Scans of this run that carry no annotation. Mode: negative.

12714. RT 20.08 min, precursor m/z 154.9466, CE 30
mz: [59.013, 154.947]
I: [100, 15]

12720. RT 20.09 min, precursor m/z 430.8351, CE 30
mz: [412.825]
I: [100]

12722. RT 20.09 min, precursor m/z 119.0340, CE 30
mz: [51.700, 60.493, 60.779, 62.618, 69.315, 94.029, 95.700, 107.288]
I: [80, 96, 83, 77, 90, 99, 83, 100]

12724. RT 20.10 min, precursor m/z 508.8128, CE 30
mz: [412.824, 490.802, 508.813]
I: [5, 38, 100]

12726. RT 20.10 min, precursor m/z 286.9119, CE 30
mz: [232.924]
I: [100]

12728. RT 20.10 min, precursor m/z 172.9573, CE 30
mz: [154.947, 172.957]
I: [100, 13]

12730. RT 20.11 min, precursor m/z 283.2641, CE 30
mz: [59.013, 201.025, 283.264]
I: [1, 2, 100]

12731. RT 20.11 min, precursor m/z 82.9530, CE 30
mz: [66.958, 82.953]
I: [4, 100]

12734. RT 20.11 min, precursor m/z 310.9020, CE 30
mz: [274.881, 292.891]
I: [100, 57]

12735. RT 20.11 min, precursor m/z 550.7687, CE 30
mz: [231.855, 231.869, 274.881, 294.313, 327.042, 528.511, 532.759, 550.769]
I: [2, 4, 14, 2, 2, 3, 56, 100]

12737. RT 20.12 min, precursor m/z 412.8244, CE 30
mz: [82.953, 254.906, 314.874, 370.869, 412.825]
I: [4, 1, 1, 1, 100]

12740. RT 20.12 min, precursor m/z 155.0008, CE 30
mz: [59.013]
I: [100]

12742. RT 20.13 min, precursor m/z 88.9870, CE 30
mz: [55.987, 60.992, 71.013, 72.941, 87.008, 88.987]
I: [51, 76, 94, 50, 80, 100]

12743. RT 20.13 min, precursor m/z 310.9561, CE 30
mz: [274.881, 292.891]
I: [100, 57]

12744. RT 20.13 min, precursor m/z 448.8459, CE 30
mz: [412.825]
I: [100]

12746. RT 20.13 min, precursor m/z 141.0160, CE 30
mz: [50.518, 54.464, 54.492, 59.013, 94.816, 97.336, 101.242, 118.673]
I: [22, 24, 29, 100, 26, 25, 30, 26]

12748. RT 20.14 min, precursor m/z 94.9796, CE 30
mz: [76.969, 94.980]
I: [100, 29]

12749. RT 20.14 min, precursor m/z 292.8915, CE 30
mz: [232.924, 274.881, 292.891]
I: [24, 100, 25]

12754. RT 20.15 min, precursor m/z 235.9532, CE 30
mz: [61.987]
I: [100]

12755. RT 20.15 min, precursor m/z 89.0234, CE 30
mz: [59.005, 60.992, 71.013, 72.030, 86.110, 87.008, 89.023]
I: [1, 3, 2, 1, 2, 2, 100]

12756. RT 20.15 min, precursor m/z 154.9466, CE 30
mz: [59.013, 154.947]
I: [100, 14]

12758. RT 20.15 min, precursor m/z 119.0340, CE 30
mz: [51.056, 77.162, 77.514, 81.520, 90.449, 94.029, 102.055, 103.226]
I: [83, 85, 98, 89, 84, 100, 92, 95]

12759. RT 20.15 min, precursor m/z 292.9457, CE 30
mz: [232.924, 274.881]
I: [25, 100]

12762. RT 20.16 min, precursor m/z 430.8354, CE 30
mz: [412.825]
I: [100]

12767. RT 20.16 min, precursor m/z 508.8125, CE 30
mz: [412.824, 490.802, 508.813]
I: [5, 39, 100]

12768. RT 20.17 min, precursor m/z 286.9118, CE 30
mz: [232.924]
I: [100]

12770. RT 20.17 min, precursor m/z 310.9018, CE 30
mz: [274.881, 292.891]
I: [100, 56]

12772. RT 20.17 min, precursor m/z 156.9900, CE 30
mz: [59.013, 61.017]
I: [100, 6]

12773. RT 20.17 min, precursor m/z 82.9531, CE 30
mz: [66.958, 82.953]
I: [4, 100]

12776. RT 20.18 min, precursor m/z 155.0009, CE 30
mz: [59.013]
I: [100]

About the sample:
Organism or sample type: Mus musculus
Instrument: Thermo Q Exactive HF-X Orbitrap
Sample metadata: treatment: fasting 18 h; method: HILIC negative mode; material: Liver; genotype: hepatic Pptc7 knockout; extract: acetonitrile/methanol/water 4/4/2; chromatography: HILIC; Merck ZIC-HILIC (2.1x100 mm, 3.5 μm)
Dataset: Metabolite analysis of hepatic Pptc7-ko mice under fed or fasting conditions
